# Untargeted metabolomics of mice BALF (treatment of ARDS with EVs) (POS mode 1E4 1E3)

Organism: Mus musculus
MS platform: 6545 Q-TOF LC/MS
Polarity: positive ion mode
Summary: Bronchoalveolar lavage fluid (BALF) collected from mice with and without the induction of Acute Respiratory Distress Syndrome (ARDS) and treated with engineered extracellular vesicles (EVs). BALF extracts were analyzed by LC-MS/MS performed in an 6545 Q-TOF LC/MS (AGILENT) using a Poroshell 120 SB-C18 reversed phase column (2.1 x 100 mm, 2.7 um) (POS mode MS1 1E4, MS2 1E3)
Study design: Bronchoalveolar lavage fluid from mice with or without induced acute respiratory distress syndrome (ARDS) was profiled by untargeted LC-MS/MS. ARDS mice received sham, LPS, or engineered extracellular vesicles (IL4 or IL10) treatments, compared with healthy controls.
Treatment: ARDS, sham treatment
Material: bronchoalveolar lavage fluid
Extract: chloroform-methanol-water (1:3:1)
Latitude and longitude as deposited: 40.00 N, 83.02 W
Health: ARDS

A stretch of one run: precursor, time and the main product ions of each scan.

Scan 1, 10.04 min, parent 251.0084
              m/z RelativeIntensity
===================================
          84.9580              0.03
          87.0005              0.02
         100.1093              0.03
         114.9893              0.06
         139.0373              0.07
         158.9790              0.19
         160.9927              0.04
         184.8269              0.06
         186.9322              0.06
         187.1507              0.04
         188.9194              0.08
         188.9709              0.54
         189.0235              0.06
         190.9525              0.09
         200.9436              0.07
         201.0343              0.03
         205.0018              1.00
         205.0782              0.01
         205.2535              0.03
         209.0544              0.03
         210.2362              0.02
         218.9391              0.06
         219.0035              0.09

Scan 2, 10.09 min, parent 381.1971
              m/z RelativeIntensity
===================================
         346.1668              0.01
         348.8642              0.02
         349.9545              0.02
         364.7302              0.01
         373.2119              0.07
         373.7098              0.03
         374.6891              0.01
         381.1968              1.00

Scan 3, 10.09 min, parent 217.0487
              m/z RelativeIntensity
===================================
          74.9291              0.45
          91.0532              0.41
         109.1029              0.10
         148.9595              0.14
         152.9431              0.41
         152.9817              0.11
         156.9859              0.59
         157.9384              0.20
         172.9921              0.54
         174.9920              1.00
         175.0207              0.18
         175.0527              0.04
         190.8522              0.07

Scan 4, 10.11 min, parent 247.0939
              m/z RelativeIntensity
===================================
          84.9593              0.15
          84.9687              0.07
          85.0618              0.05
         109.1026              0.23
         113.0284              0.44
         136.9316              0.15
         140.9096              0.68
         140.9522              0.02
         157.0546              1.00
         157.1120              0.01
         169.0524              0.20
         169.0904              0.02
         173.0941              0.19
         180.9923              0.09
         196.9884              0.48
         197.0555              0.02
         201.0038              0.11
         201.0772              0.07
         202.0591              0.09
         214.8721              0.12
         214.9178              0.06
         214.9601              0.30
         215.0401              0.02
         229.0670              0.15
         229.0842              0.05
         229.1337              0.11

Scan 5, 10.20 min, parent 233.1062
              m/z RelativeIntensity
===================================
          66.9846              0.74
          84.9592              0.61
         101.9471              0.12
         114.0446              0.88
         125.0801              1.00
         125.1033              0.14
         140.9153              0.17
         142.9826              0.47
         143.0351              0.03
         143.0734              0.34
         154.1272              0.35
         169.0193              0.60
         172.9959              0.11
         175.0429              0.62
         200.9390              0.34
         204.9113              0.29
         204.9390              0.05
         214.1496              0.44
         214.9157              0.46
         215.0351              0.24
         215.0909              0.09
         233.1058              0.24

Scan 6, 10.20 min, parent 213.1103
              m/z RelativeIntensity
===================================
          70.9810              1.00
          83.0179              0.71
         113.0227              0.37
         122.9644              0.67
         149.0917              0.48
         169.8813              0.70
         180.9706              0.46
         194.9353              0.22

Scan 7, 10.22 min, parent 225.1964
              m/z RelativeIntensity
===================================
          57.0677              0.17
          79.0526              0.58
          84.9595              0.20
         116.9922              0.88
         121.0290              0.61
         121.0638              0.58
         160.9368              0.38
         160.9924              0.36
         163.0952              0.56
         164.0228              0.12
         172.9912              1.00
         174.9646              0.59
         192.9081              0.57
         192.9424              1.00
         192.9617              0.60
         194.8598              0.79
         225.1979              0.56

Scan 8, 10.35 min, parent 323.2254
              m/z RelativeIntensity
===================================
         108.0805              0.01
         263.1620              0.02
         278.8791              0.03
         282.0217              0.01
         291.0203              0.01
         291.0797              0.02
         304.8946              0.01
         316.8926              0.02
         323.2248              1.00

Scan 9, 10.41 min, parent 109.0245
              m/z RelativeIntensity
===================================
          76.9279              0.10
          76.9967              0.03
          77.0647              0.01
          79.0111              0.15
          90.9794              0.07
          91.0050              0.01
          92.9656              0.12
          92.9843              0.02
         107.0086              0.01
         109.0239              1.00

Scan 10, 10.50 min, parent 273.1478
              m/z RelativeIntensity
===================================
          86.0939              0.15
         131.0852              0.06
         165.0577              0.06
         166.1840              0.02
         167.1081              0.03
         197.2321              0.01
         209.0469              0.19
         209.9145              0.14
         209.9995              0.02
         241.0697              0.09
         241.0852              0.03
         255.1516              0.08
         273.1498              1.00

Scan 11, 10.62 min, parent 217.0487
              m/z RelativeIntensity
===================================
          84.0144              0.16
          84.9597              0.53
          84.9849              0.03
          95.0473              0.74
          95.0910              0.03
         114.9775              0.12
         127.1414              0.04
         128.9883              0.29
         150.9627              0.16
         163.0355              0.31
         166.9913              0.28
         167.0266              0.02
         169.8031              0.07
         171.1182              0.13
         171.1570              1.00
         171.2021              0.03
         172.9308              0.35
         172.9457              0.17
         184.9616              0.80
         198.9340              0.46
         199.1471              0.55

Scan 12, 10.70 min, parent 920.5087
              m/z RelativeIntensity
===================================
         714.0547              0.07
         755.7267              0.09
         778.7433              0.10
         790.3959              0.10
         838.1804              0.08
         852.8505              0.10
         879.0116              0.09
         880.2391              0.09
         884.9419              0.10
         887.0139              0.09
         912.8277              0.09
         913.3019              0.10
         913.9760              0.09
         914.4719              0.08
         915.2274              0.10
         917.8301              0.09
         918.0602              0.10
         918.1139              0.06
         918.3231              0.22
         918.3820              0.18
         918.5797              0.11
         918.7136              0.16
         918.7604              0.13
         920.5078              1.00
